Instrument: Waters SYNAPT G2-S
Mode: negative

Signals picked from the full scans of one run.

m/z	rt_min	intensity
268.064	3.76	1.4e4
204.066	3.78	1.3e4
289.164	3.78	6.4e3
160.076	3.78	5.1e3
327.107	3.78	4.6e3
389.215	3.80	1.2e4
295.129	3.81	2.4e4
447.090	3.81	9.7e3
485.102	3.83	5.3e3
417.116	3.85	1.2e6
835.236	3.85	4.0e5
857.217	3.85	3.9e4
175.024	3.85	9.8e3
113.024	3.85	5.9e3
241.086	3.85	5.3e3
851.230	3.88	5.4e3
433.110	3.89	1.9e4
439.097	3.89	7.7e3
321.154	3.89	6.4e3
380.172	3.89	4.8e3
401.178	3.91	6.5e3
254.139	3.93	2.1e4
383.168	3.93	1.6e4
505.094	4.00	1.1e4
515.082	4.03	1.2e4
465.193	4.06	5.2e3
187.097	4.08	1.0e5
125.097	4.08	1.2e4
209.079	4.08	1.1e4
447.126	4.08	5.1e3
341.122	4.11	1.7e5
237.123	4.11	3.7e4
203.128	4.11	8.5e3
195.113	4.11	7.7e3
683.247	4.11	5.5e3
485.162	4.13	7.3e3
489.135	4.21	1.6e4
263.128	4.21	5.9e3
387.163	4.24	7.3e3
361.184	4.28	5.5e3
269.044	4.31	3.7e4
385.184	4.35	2.2e5
771.372	4.35	8.1e3
453.170	4.35	5.6e3
189.113	4.40	1.1e4
270.134	4.40	5.6e3
345.117	4.40	4.8e3
279.134	4.53	1.4e4
447.126	4.55	7.6e3
268.154	4.56	3.9e5
537.313	4.56	2.6e4
559.295	4.56	1.4e4
388.102	4.56	9.9e3
336.141	4.56	5.8e3
153.019	4.61	2.1e4
186.113	4.63	5.9e4
225.076	4.73	5.1e3
261.113	4.75	7.7e3
488.156	4.86	5.8e3
264.072	4.90	5.2e3
373.185	4.91	1.2e5
747.373	4.91	7.2e3
493.132	4.91	6.8e3
441.172	4.91	5.3e3
263.128	4.95	4.9e3
155.108	5.01	5.8e3
335.019	5.01	4.8e3
323.116	5.03	1.8e4
387.200	5.03	5.5e3
259.097	5.04	8.9e3
387.164	5.08	8.1e3
253.050	5.13	7.8e4
333.006	5.16	2.1e5
383.169	5.23	1.8e4
186.113	5.41	4.6e3
449.105	5.43	4.2e4
273.076	5.43	8.9e3
203.128	5.43	8.3e3
547.071	5.43	7.3e3
155.108	5.50	8.2e3
199.097	5.50	4.6e3
363.016	5.52	2.3e4
371.078	5.52	1.3e4
290.999	5.52	9.0e3
283.060	5.56	6.0e3
301.127	5.61	5.1e3
385.184	5.63	1.7e4
375.163	5.63	1.5e4
443.094	5.66	1.3e4
449.105	5.71	2.4e4
155.107	5.71	1.4e4
198.113	5.71	1.1e4
199.097	5.71	8.2e3
221.079	5.71	4.6e3
387.163	5.76	6.2e3
391.194	5.83	4.9e3
334.009	5.84	6.7e3
419.225	5.84	4.8e3
201.113	5.86	1.8e5
198.113	5.86	1.5e4
139.113	5.86	1.2e4
223.094	5.86	9.3e3
703.359	5.89	1.9e4
445.110	5.89	1.4e4
256.154	5.89	7.8e3
349.000	5.92	4.7e3
433.111	5.96	3.3e5
257.081	5.96	3.2e4
531.076	5.96	1.7e4
175.024	5.96	8.4e3
553.058	5.96	8.2e3
455.092	5.96	8.1e3
337.037	5.98	2.8e5
201.113	5.98	2.1e5
487.084	5.98	1.8e4
139.113	5.98	1.0e4
389.215	6.01	3.3e4
387.200	6.01	2.8e4
199.134	6.01	7.7e3
431.189	6.01	5.4e3
463.120	6.03	6.3e3
413.215	6.03	5.3e3
360.146	6.04	1.9e4
465.194	6.11	1.4e4
459.090	6.19	5.5e3
337.037	6.21	2.3e4
360.146	6.23	1.6e4
401.215	6.23	1.1e4
242.139	6.23	7.3e3
286.165	6.27	2.0e4
415.195	6.27	7.3e3
321.042	6.31	6.3e5
303.144	6.31	2.2e5
355.138	6.31	1.3e5
245.048	6.32	5.0e3
461.105	6.34	9.6e3
198.113	6.34	5.7e3
351.053	6.36	8.4e3
373.148	6.38	5.8e4
445.111	6.38	2.2e4
331.138	6.38	5.0e3
302.106	6.39	1.9e4
229.017	6.39	7.2e3
415.195	6.41	3.3e5
387.164	6.41	5.5e3
305.159	6.44	9.5e3
269.045	6.46	5.4e4
290.142	6.46	1.3e4
459.090	6.46	1.2e4
401.216	6.46	6.0e3
283.060	6.46	4.9e3
349.000	6.47	7.9e4
305.159	6.51	9.1e3
415.231	6.51	7.8e3
215.128	6.51	4.9e3
487.084	6.52	8.5e3
1087.486	6.52	4.6e3
329.159	6.54	5.7e4
376.142	6.54	5.0e3
253.144	6.54	4.5e3
401.180	6.56	5.8e3
305.159	6.58	1.6e4
383.169	6.59	2.1e4
212.129	6.59	7.3e3
355.138	6.59	6.8e3
317.159	6.59	5.2e3
371.133	6.62	1.2e4
387.199	6.62	7.5e3
227.128	6.62	5.8e3
327.216	6.64	7.1e3
183.102	6.66	9.3e3
401.215	6.66	4.6e3
201.113	6.67	7.4e3
244.155	6.69	1.6e4
415.231	6.69	7.9e3
353.032	6.71	1.4e5
273.076	6.71	3.0e4
481.204	6.71	1.7e4
222.113	6.71	9.5e3
385.184	6.71	6.0e3
224.129	6.74	6.0e3
415.194	6.76	1.0e4
316.121	6.78	3.0e4
351.146	6.78	6.6e3
275.025	6.80	8.6e4
317.159	6.80	1.2e4
461.141	6.80	7.2e3
198.113	6.82	1.3e4
246.116	6.82	5.4e3
329.231	6.84	2.4e4
379.174	6.86	9.5e3
226.144	6.87	1.1e4
224.129	6.89	1.6e4
228.160	6.91	4.7e3
793.429	6.92	1.1e4
214.144	6.92	7.2e3
267.065	6.92	5.6e3
215.128	6.99	4.8e3
343.174	7.02	7.3e4
363.015	7.04	6.5e3
514.279	7.07	1.8e4
277.143	7.07	1.2e4
319.174	7.09	8.2e3
347.021	7.12	1.9e4
393.189	7.12	5.6e3
267.065	7.12	5.5e3
266.139	7.14	7.6e4
379.010	7.26	2.4e4
911.490	7.26	1.3e4
299.054	7.26	9.2e3
345.189	7.35	1.2e4
407.277	7.35	5.1e3
371.205	7.40	4.6e5
227.128	7.40	2.9e4
439.191	7.40	9.8e3
365.031	7.40	5.2e3
251.128	7.42	3.2e4
351.052	7.55	4.7e3
346.167	7.60	1.7e4
330.136	7.66	1.8e4
335.057	7.67	6.3e4
363.015	7.67	8.7e3
385.220	7.79	1.5e5
453.206	7.79	6.2e3
313.237	7.80	4.5e3
344.151	8.04	1.6e5
476.274	8.32	5.9e4
564.325	8.34	1.3e5
504.305	8.34	5.5e4
295.226	8.39	1.7e4
452.275	8.59	1.5e4
540.326	8.60	1.3e5
478.290	8.72	6.7e3
566.341	8.74	2.9e4
506.321	8.74	1.4e4
526.347	8.79	1.4e4
466.327	8.79	1.2e4
295.226	8.79	4.8e3
299.094	8.85	1.3e4
333.169	8.85	1.1e4
299.258	8.94	9.1e3
347.184	8.97	8.5e3
351.124	9.14	6.2e3
301.156	9.18	1.9e4
402.142	9.20	4.7e3
361.200	9.22	1.1e4
568.357	9.23	1.3e4
415.246	9.23	8.4e3
508.336	9.23	6.2e3
377.140	9.27	3.7e4
327.125	9.42	5.7e4
429.261	9.42	5.6e3
271.226	9.42	5.2e3
353.141	9.48	6.9e4
303.232	9.48	8.4e3
351.216	9.48	6.2e3
253.216	9.48	6.1e3
403.156	9.50	7.2e3
399.252	9.52	6.6e3
355.156	9.52	4.8e3
379.156	9.58	2.3e5
279.232	9.58	8.6e4
377.162	9.58	7.2e3
347.219	9.58	5.1e3
407.150	9.58	4.6e3
341.141	9.68	3.3e4
413.267	9.68	5.0e3
367.156	9.75	1.2e4
355.156	9.95	1.2e5
381.171	10.00	1.5e5
281.247	10.00	2.3e4
116.928	10.00	5.6e3
379.177	10.00	4.9e3
317.174	10.02	1.0e4
369.171	10.15	9.2e3
331.189	10.42	4.6e3
265.146	10.53	7.0e4
383.186	10.62	1.0e5
309.173	10.80	2.4e4
279.162	10.85	5.7e3
297.152	10.86	5.1e3
353.198	11.01	1.1e4
397.223	11.11	6.8e3
421.223	11.13	1.7e4
293.178	11.19	5.8e4
311.167	11.30	1.6e4
337.204	11.53	1.1e4
325.183	11.71	1.6e4
381.229	11.78	4.6e3
339.198	12.25	4.5e3
199.996	13.29	1.3e5
321.042	13.29	9.0e4
422.979	13.29	5.1e4
438.953	13.29	3.0e4
213.975	13.29	1.8e4
207.993	13.29	1.5e4
173.997	13.29	1.5e4
205.978	13.29	1.1e4
215.991	13.29	9.0e3
529.060	13.29	7.8e3
206.985	13.29	6.6e3
166.000	13.29	5.7e3
454.948	13.29	4.9e3
454.968	13.29	4.7e3
136.892	13.29	4.7e3
268.037	13.29	4.7e3
112.985	13.33	8.1e3
174.956	13.36	2.2e4
304.912	13.36	1.4e4
130.966	13.36	6.0e3
199.996	13.51	5.9e3
190.928	13.57	6.2e3
